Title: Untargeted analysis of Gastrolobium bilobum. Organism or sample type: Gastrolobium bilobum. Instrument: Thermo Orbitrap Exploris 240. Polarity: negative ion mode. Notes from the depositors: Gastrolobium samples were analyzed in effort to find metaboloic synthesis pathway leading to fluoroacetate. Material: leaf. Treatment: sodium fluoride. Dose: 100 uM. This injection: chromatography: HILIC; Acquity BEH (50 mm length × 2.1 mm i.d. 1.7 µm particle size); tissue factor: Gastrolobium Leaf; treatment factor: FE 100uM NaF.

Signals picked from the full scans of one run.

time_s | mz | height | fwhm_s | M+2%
1 | 92.007 | 1.0e6 | 1 | -
2 | 61.988 | 2.7e6 | 2 | -
3 | 92.007 | 1.0e6 | 1 | -
3 | 91.004 | 4.4e7 | 3 | -
3 | 100.934 | 1.2e6 | 1 | -
4 | 92.007 | 9.5e5 | 1 | -
4 | 100.934 | 1.2e6 | 1 | -
4 | 112.986 | 1.8e6 | 1 | -
4 | 92.007 | 1.0e6 | 1 | -
5 | 91.004 | 4.2e7 | 1 | -
5 | 100.934 | 1.0e6 | 1 | -
6 | 61.988 | 2.7e6 | 1 | -
6 | 112.986 | 1.9e6 | 1 | -
7 | 91.004 | 4.3e7 | 1 | -
7 | 61.988 | 2.6e6 | 3 | -
7 | 112.986 | 2.0e6 | 1 | -
7 | 100.934 | 1.1e6 | 3 | -
8 | 91.004 | 4.3e7 | 1 | -
9 | 91.004 | 4.0e7 | 3 | -
9 | 112.986 | 3.9e6 | 1 | -
9 | 587.382 | 1.7e6 | 1 | 10
9 | 527.447 | 1.4e6 | 1 | 6
9 | 507.122 | 8.0e5 | 1 | 24
9 | 61.988 | 5.9e6 | 1 | -
9 | 112.986 | 4.2e6 | 2 | -
9 | 233.155 | 1.7e6 | 1 | -
10 | 365.216 | 7.7e6 | 1 | 4
10 | 567.391 | 2.5e6 | 1 | 10
10 | 100.934 | 2.4e6 | 3 | -
10 | 381.211 | 2.2e6 | 1 | 4
10 | 257.035 | 8.1e5 | 1 | 12
10 | 61.988 | 1.8e7 | 2 | -
10 | 242.176 | 1.0e6 | 1 | -
10 | 239.129 | 8.5e5 | 1 | -
10 | 116.929 | 7.0e5 | 1 | -
10 | 547.016 | 3.4e6 | 1 | 50
10 | 545.018 | 1.8e6 | 1 | -
10 | 383.226 | 1.1e6 | 1 | -
10 | 269.139 | 7.1e5 | 1 | -
11 | 414.323 | 1.7e6 | 1 | -
11 | 388.299 | 8.8e5 | 1 | 33
11 | 404.294 | 8.7e5 | 1 | 31
11 | 415.317 | 7.8e5 | 1 | -
11 | 431.312 | 1.2e6 | 1 | -
11 | 299.259 | 8.2e5 | 1 | -
11 | 428.302 | 7.1e5 | 1 | -
11 | 429.297 | 7.7e5 | 1 | -
11 | 445.292 | 7.0e5 | 1 | -
11 | 367.231 | 2.6e6 | 1 | 4
11 | 193.087 | 1.1e6 | 1 | -
11 | 431.185 | 1.6e6 | 1 | -
11 | 448.175 | 1.5e6 | 1 | 4
12 | 253.145 | 3.3e6 | 1 | -
12 | 91.004 | 4.0e7 | 1 | -
12 | 173.093 | 1.5e6 | 1 | -
12 | 293.176 | 7.8e5 | 1 | -
12 | 339.265 | 9.1e6 | 1 | 3
12 | 402.261 | 5.9e6 | 1 | 3
12 | 375.242 | 1.1e6 | 1 | 30
12 | 315.254 | 1.3e6 | 1 | -
12 | 249.150 | 7.4e5 | 1 | -
12 | 459.280 | 3.4e6 | 1 | 6
12 | 92.007 | 9.4e5 | 1 | -
12 | 522.276 | 7.4e5 | 1 | 4
13 | 263.016 | 2.1e6 | 1 | -
13 | 277.145 | 8.1e5 | 1 | -
13 | 265.148 | 7.2e5 | 1 | -
13 | 197.082 | 1.7e6 | 1 | -
14 | 100.934 | 1.2e6 | 1 | -
14 | 185.082 | 7.8e5 | 1 | -
14 | 211.098 | 2.5e6 | 1 | -
14 | 341.197 | 7.4e5 | 1 | -
14 | 243.160 | 1.8e6 | 1 | -
14 | 221.082 | 7.7e5 | 1 | -
14 | 229.145 | 8.6e5 | 1 | -
14 | 91.004 | 4.2e7 | 1 | -
14 | 219.015 | 2.8e7 | 1 | 2
14 | 236.005 | 1.3e7 | 1 | 2
14 | 208.986 | 5.6e6 | 1 | 32
14 | 287.002 | 3.5e6 | 1 | 3
14 | 242.176 | 3.0e6 | 1 | -
14 | 61.988 | 2.5e6 | 1 | -
14 | 129.019 | 1.6e6 | 1 | -
15 | 347.135 | 5.6e6 | 1 | 4
15 | 92.007 | 1.0e6 | 2 | -
15 | 300.922 | 1.0e6 | 1 | -
15 | 215.129 | 9.4e5 | 1 | -
15 | 126.905 | 7.4e5 | 1 | -
15 | 228.161 | 1.2e6 | 1 | -
15 | 256.041 | 1.2e6 | 1 | -
15 | 339.200 | 7.6e5 | 1 | -
15 | 173.118 | 4.9e7 | 1 | -
15 | 412.156 | 3.0e6 | 1 | 6
15 | 347.244 | 2.9e6 | 1 | -
15 | 325.184 | 1.5e6 | 1 | 5
15 | 193.018 | 1.4e6 | 1 | -
15 | 343.213 | 2.9e6 | 1 | 2
15 | 311.169 | 1.5e6 | 1 | 6
15 | 201.113 | 8.9e5 | 1 | -
15 | 112.986 | 3.3e6 | 1 | -
16 | 269.140 | 1.4e6 | 1 | -
16 | 225.150 | 8.9e5 | 1 | -
16 | 187.098 | 5.7e7 | 1 | 1
16 | 91.004 | 4.3e7 | 1 | -
16 | 245.097 | 5.0e6 | 1 | 4
16 | 157.051 | 4.9e6 | 1 | 16
16 | 334.078 | 1.7e6 | 1 | 4
16 | 308.092 | 1.2e6 | 1 | -
16 | 301.091 | 9.1e5 | 1 | -
16 | 271.082 | 8.4e5 | 1 | -
16 | 433.202 | 7.0e5 | 1 | -
16 | 375.203 | 8.9e5 | 1 | -
16 | 250.093 | 7.5e5 | 1 | -
16 | 173.082 | 9.9e6 | 1 | -
16 | 263.016 | 4.2e6 | 1 | 3
16 | 200.020 | 1.5e6 | 1 | -
16 | 388.125 | 1.3e6 | 1 | -
16 | 421.187 | 1.1e6 | 1 | -
16 | 235.997 | 9.4e5 | 1 | 28
16 | 251.979 | 7.1e5 | 1 | -
16 | 255.129 | 8.5e6 | 1 | 5
16 | 318.124 | 3.1e6 | 1 | 4
16 | 249.153 | 1.8e6 | 1 | -
16 | 282.047 | 1.2e6 | 1 | -
16 | 394.173 | 8.8e5 | 1 | -
16 | 374.109 | 8.2e5 | 1 | -
16 | 196.062 | 7.2e5 | 1 | -
16 | 331.178 | 7.2e5 | 1 | -
16 | 382.129 | 2.3e6 | 1 | 8
16 | 193.090 | 6.9e6 | 1 | 5
17 | 340.118 | 5.6e6 | 1 | 2
17 | 268.031 | 3.5e6 | 1 | 3
17 | 277.123 | 1.1e6 | 1 | -
17 | 236.005 | 1.0e6 | 1 | -
17 | 319.028 | 8.5e5 | 1 | -
17 | 241.012 | 7.4e5 | 1 | -
17 | 91.004 | 4.5e7 | 1 | -
17 | 214.880 | 5.9e6 | 1 | 33
17 | 241.899 | 3.3e6 | 1 | -
17 | 132.868 | 9.6e5 | 1 | -
17 | 187.861 | 5.3e6 | 1 | 68
17 | 61.988 | 3.4e6 | 2 | -
17 | 326.073 | 8.1e5 | 1 | -
17 | 82.954 | 1.2e6 | 1 | -
17 | 160.842 | 7.6e5 | 2 | -
17 | 162.839 | 7.5e5 | 2 | -
18 | 115.004 | 1.7e6 | 1 | -
18 | 92.007 | 1.1e6 | 4 | -
18 | 91.004 | 3.9e7 | 1 | -
19 | 144.923 | 1.8e6 | 4 | -
19 | 100.934 | 1.5e6 | 2 | -
19 | 112.986 | 2.4e6 | 4 | -
20 | 61.988 | 3.6e6 | 1 | -
20 | 112.986 | 2.7e6 | 1 | -
20 | 115.004 | 7.4e5 | 3 | -
20 | 231.932 | 5.9e6 | 7 | -
20 | 159.066 | 2.8e6 | 1 | -
21 | 100.934 | 1.1e6 | 1 | -
22 | 112.986 | 2.1e6 | 1 | -
22 | 91.004 | 4.1e7 | 1 | -
22 | 115.004 | 7.0e5 | 1 | -
23 | 91.004 | 4.1e7 | 1 | -
23 | 145.051 | 1.6e6 | 2 | -
23 | 61.988 | 3.2e6 | 2 | -
23 | 92.007 | 9.2e5 | 2 | -
24 | 187.861 | 1.7e6 | 3 | -
24 | 115.004 | 9.2e5 | 2 | -
24 | 189.858 | 1.1e6 | 3 | -
24 | 214.880 | 5.5e6 | 1 | 33
24 | 61.988 | 1.1e7 | 0 | -
24 | 287.089 | 8.2e5 | 1 | -
25 | 304.078 | 8.0e6 | 1 | 2
25 | 61.988 | 4.7e7 | 1 | -
25 | 91.004 | 4.3e7 | 2 | -
25 | 248.922 | 1.6e6 | 7 | -
25 | 213.917 | 1.0e6 | 7 | -
25 | 61.988 | 7.5e7 | 1 | -
25 | 241.899 | 4.5e7 | 7 | -
25 | 239.904 | 3.0e6 | 7 | -
25 | 91.004 | 4.2e7 | 1 | -
26 | 195.906 | 1.9e6 | 7 | -
26 | 162.940 | 1.3e6 | 7 | -
26 | 265.912 | 1.9e6 | 6 | 4
26 | 250.892 | 1.4e6 | 6 | -
26 | 282.902 | 9.6e5 | 6 | -
26 | 61.988 | 9.0e7 | 1 | -
26 | 124.984 | 2.6e6 | 2 | -
26 | 286.897 | 8.7e5 | 6 | -
26 | 248.894 | 2.9e6 | 6 | -
26 | 450.198 | 2.2e6 | 2 | -
26 | 61.988 | 8.8e7 | 1 | 1
26 | 243.899 | 1.9e7 | 7 | -
26 | 245.895 | 7.9e6 | 7 | -
26 | 124.984 | 2.7e6 | 1 | -
26 | 315.930 | 1.2e6 | 6 | -
27 | 161.914 | 4.9e6 | 6 | -
27 | 247.892 | 1.1e6 | 7 | -
27 | 276.868 | 8.8e5 | 4 | -
27 | 171.066 | 9.5e5 | 1 | -
27 | 146.966 | 5.1e6 | 7 | -
27 | 349.969 | 9.7e5 | 1 | -
27 | 183.037 | 8.1e5 | 7 | -
27 | 240.902 | 7.4e6 | 7 | -
28 | 91.004 | 4.2e7 | 2 | -
28 | 100.934 | 8.9e5 | 5 | -
29 | 448.183 | 3.8e6 | 2 | -
29 | 100.934 | 8.3e5 | 1 | -
29 | 61.988 | 7.5e7 | 1 | -
29 | 336.879 | 3.4e6 | 6 | -
29 | 61.988 | 7.9e7 | 1 | -
29 | 124.984 | 2.4e6 | 1 | -
29 | 450.199 | 2.3e6 | 2 | 8
29 | 100.934 | 9.8e5 | 1 | -
30 | 91.004 | 4.2e7 | 1 | -
30 | 100.934 | 9.3e5 | 1 | -
30 | 304.078 | 2.2e6 | 2 | -
31 | 100.934 | 1.1e6 | 1 | -
31 | 91.004 | 4.3e7 | 2 | -
31 | 112.986 | 1.2e6 | 1 | -
32 | 214.880 | 3.4e6 | 4 | 34
32 | 112.986 | 1.7e6 | 3 | -
32 | 100.934 | 1.1e6 | 2 | -
33 | 91.004 | 4.1e7 | 1 | -
33 | 100.934 | 1.3e6 | 1 | -
34 | 100.934 | 1.2e6 | 2 | -
35 | 91.004 | 3.9e7 | 1 | -
35 | 187.861 | 9.5e5 | 14 | -
36 | 61.988 | 7.0e6 | 2 | -
36 | 100.934 | 1.2e6 | 2 | -
36 | 61.988 | 6.9e6 | 2 | -
36 | 112.986 | 2.6e6 | 3 | -
36 | 450.198 | 1.7e6 | 7 | 5
36 | 231.932 | 6.1e6 | 14 | -
36 | 100.934 | 1.2e6 | 2 | -
37 | 433.208 | 1.1e6 | 5 | -
38 | 91.004 | 3.9e7 | 1 | -
38 | 100.934 | 1.2e6 | 2 | -
39 | 61.988 | 2.8e6 | 4 | -
39 | 91.004 | 3.9e7 | 1 | -
40 | 92.007 | 8.9e5 | 2 | -
40 | 112.986 | 1.9e6 | 1 | -
41 | 92.007 | 9.3e5 | 1 | -
41 | 477.104 | 1.7e6 | 5 | -
41 | 91.004 | 4.0e7 | 3 | -
41 | 112.986 | 1.9e6 | 1 | -
42 | 61.988 | 2.6e6 | 1 | -
42 | 100.934 | 1.1e6 | 1 | -
43 | 91.004 | 3.8e7 | 2 | -
43 | 112.986 | 2.0e6 | 2 | -
43 | 92.007 | 9.4e5 | 2 | -
43 | 100.934 | 1.1e6 | 1 | -
44 | 112.986 | 2.0e6 | 1 | -
44 | 187.061 | 1.3e6 | 2 | -
45 | 100.934 | 9.5e5 | 1 | -
45 | 91.004 | 3.9e7 | 1 | 1
45 | 61.988 | 2.8e6 | 1 | -
46 | 92.007 | 9.4e5 | 1 | -
46 | 61.988 | 4.5e6 | 1 | -
46 | 92.007 | 1.0e6 | 2 | -
47 | 61.988 | 6.5e6 | 1 | -
47 | 112.986 | 2.7e6 | 3 | -
47 | 161.082 | 1.5e6 | 6 | -
47 | 135.044 | 8.1e5 | 1 | -
47 | 131.035 | 1.8e6 | 2 | -
48 | 91.004 | 4.0e7 | 1 | -
48 | 190.928 | 1.3e6 | 26 | -
48 | 175.061 | 8.0e5 | 13 | -
48 | 61.988 | 8.4e6 | 1 | -
49 | 91.004 | 3.9e7 | 2 | -
50 | 112.986 | 2.9e6 | 3 | -
51 | 61.988 | 9.3e6 | 5 | -
51 | 248.040 | 6.2e6 | 10 | -
51 | 61.988 | 9.0e6 | 1 | -
51 | 91.004 | 4.1e7 | 3 | -
51 | 198.046 | 1.7e6 | 8 | -
51 | 198.040 | 7.6e5 | 8 | -
51 | 305.078 | 9.8e5 | 7 | -
52 | 135.051 | 3.1e6 | 8 | -
52 | 231.077 | 7.6e5 | 6 | -
52 | 134.047 | 5.6e7 | 8 | -
52 | 197.043 | 3.0e7 | 8 | -
52 | 61.988 | 9.8e6 | 1 | -
52 | 170.024 | 9.3e6 | 7 | 33
52 | 233.972 | 4.2e6 | 8 | -
52 | 135.044 | 1.1e6 | 4 | -
52 | 92.007 | 9.8e5 | 5 | -
52 | 180.053 | 1.6e6 | 7 | -
52 | 262.975 | 8.6e5 | 7 | -
52 | 91.004 | 3.8e7 | 1 | -
52 | 298.037 | 1.4e6 | 10 | -
53 | 100.004 | 7.7e5 | 1 | -
53 | 189.040 | 2.5e6 | 3 | -
54 | 100.004 | 8.3e5 | 1 | -
54 | 235.058 | 7.7e5 | 4 | -
55 | 135.051 | 9.0e5 | 1 | -
55 | 91.004 | 4.0e7 | 3 | 1
56 | 135.051 | 7.5e5 | 2 | -
56 | 100.934 | 7.9e5 | 1 | -
56 | 347.098 | 7.0e5 | 4 | -
57 | 99.009 | 1.1e6 | 1 | -
57 | 61.988 | 2.4e6 | 2 | -
57 | 100.934 | 8.8e5 | 2 | -
58 | 92.007 | 9.9e5 | 1 | -
58 | 111.009 | 7.1e5 | 1 | -
59 | 111.009 | 2.2e6 | 1 | -
59 | 392.120 | 9.5e5 | 2 | 8
60 | 218.103 | 1.6e6 | 3 | -
60 | 229.997 | 1.0e6 | 6 | -
60 | 226.996 | 3.4e7 | 6 | -
60 | 100.934 | 9.5e5 | 2 | -
60 | 410.130 | 2.3e6 | 3 | -
60 | 228.994 | 1.1e7 | 6 | -
60 | 228.000 | 2.9e6 | 6 | -
61 | 112.986 | 1.8e6 | 1 | -
61 | 290.945 | 1.4e6 | 6 | -
61 | 100.934 | 9.5e5 | 3 | -
61 | 447.959 | 7.0e5 | 4 | -
61 | 256.021 | 1.6e6 | 6 | -
61 | 423.105 | 1.1e6 | 4 | -
62 | 91.004 | 4.3e7 | 4 | -
62 | 61.988 | 2.5e6 | 6 | -
62 | 271.949 | 2.1e6 | 4 | -
62 | 400.945 | 9.2e5 | 5 | -
62 | 351.032 | 1.8e6 | 3 | -
62 | 229.001 | 7.9e5 | 6 | -
62 | 175.061 | 7.4e5 | 7 | -
63 | 254.015 | 4.9e7 | 7 | -
63 | 270.946 | 2.6e7 | 4 | -
63 | 272.944 | 2.5e7 | 4 | 3
63 | 353.030 | 1.8e6 | 3 | -
63 | 240.997 | 1.2e6 | 6 | -
63 | 85.029 | 1.7e6 | 7 | -
63 | 255.019 | 4.1e6 | 6 | -
63 | 355.009 | 1.4e6 | 8 | -
63 | 257.025 | 7.2e5 | 6 | -
64 | 237.025 | 1.4e7 | 7 | -
64 | 99.009 | 1.2e7 | 7 | -
64 | 385.053 | 1.4e6 | 5 | -
64 | 307.083 | 1.3e6 | 3 | -
64 | 57.035 | 1.1e6 | 7 | -
64 | 111.009 | 4.4e6 | 1 | -
64 | 334.102 | 2.1e6 | 3 | -
64 | 252.935 | 1.5e6 | 4 | -
64 | 174.017 | 7.7e5 | 4 | -
64 | 305.013 | 7.9e6 | 8 | -
64 | 236.005 | 6.4e6 | 6 | -
64 | 112.986 | 2.0e6 | 2 | -
64 | 254.933 | 1.5e6 | 4 | -
64 | 238.029 | 1.4e6 | 7 | -
64 | 71.014 | 9.3e5 | 5 | -
64 | 368.046 | 9.0e5 | 3 | 23
64 | 365.036 | 3.3e7 | 5 | 7
64 | 383.047 | 1.9e7 | 5 | -
64 | 191.020 | 5.8e6 | 6 | -
64 | 208.986 | 2.7e6 | 2 | 30
64 | 175.025 | 2.3e6 | 2 | -
64 | 386.073 | 1.1e6 | 3 | -
64 | 129.019 | 6.9e6 | 7 | -
64 | 347.026 | 3.2e7 | 4 | 6
64 | 317.112 | 2.8e7 | 5 | -
64 | 219.015 | 9.7e6 | 7 | -
64 | 316.108 | 1.6e6 | 5 | -
65 | 91.004 | 4.3e7 | 3 | -
65 | 173.009 | 3.9e7 | 6 | -
65 | 312.095 | 3.0e6 | 5 | -
65 | 350.036 | 9.6e5 | 4 | -
65 | 112.988 | 2.4e6 | 2 | -
65 | 220.018 | 9.7e5 | 7 | -
65 | 145.014 | 8.2e5 | 6 | -
65 | 142.999 | 6.6e6 | 5 | -
65 | 318.116 | 1.8e6 | 5 | -
66 | 194.103 | 1.1e7 | 2 | -
67 | 112.986 | 2.3e6 | 1 | -
67 | 112.987 | 2.3e6 | 1 | -
67 | 287.002 | 2.0e6 | 4 | -
67 | 91.004 | 4.1e7 | 2 | -
68 | 208.986 | 2.7e6 | 2 | 36
68 | 135.031 | 7.2e6 | 4 | -
68 | 236.005 | 6.4e6 | 4 | 3
69 | 287.150 | 7.1e5 | 2 | -
69 | 226.996 | 1.2e7 | 5 | -
69 | 99.009 | 2.9e6 | 1 | -
69 | 91.004 | 4.2e7 | 1 | -
69 | 61.988 | 3.8e6 | 2 | -
69 | 228.994 | 5.5e6 | 10 | -
69 | 254.015 | 2.9e7 | 6 | 3
69 | 228.000 | 9.7e5 | 5 | -
69 | 291.074 | 8.8e5 | 3 | -
70 | 91.004 | 4.3e7 | 1 | -
70 | 289.068 | 1.2e7 | 3 | -
70 | 243.062 | 9.3e6 | 3 | 7
70 | 279.039 | 6.0e6 | 3 | 30
70 | 357.055 | 1.0e6 | 3 | -
70 | 92.034 | 7.0e5 | 5 | -
71 | 91.004 | 4.2e7 | 2 | -
71 | 306.058 | 2.4e7 | 3 | 7
71 | 339.093 | 1.0e6 | 3 | -
71 | 200.068 | 6.4e6 | 6 | -
71 | 154.062 | 3.5e6 | 6 | -
71 | 147.066 | 7.9e5 | 4 | -
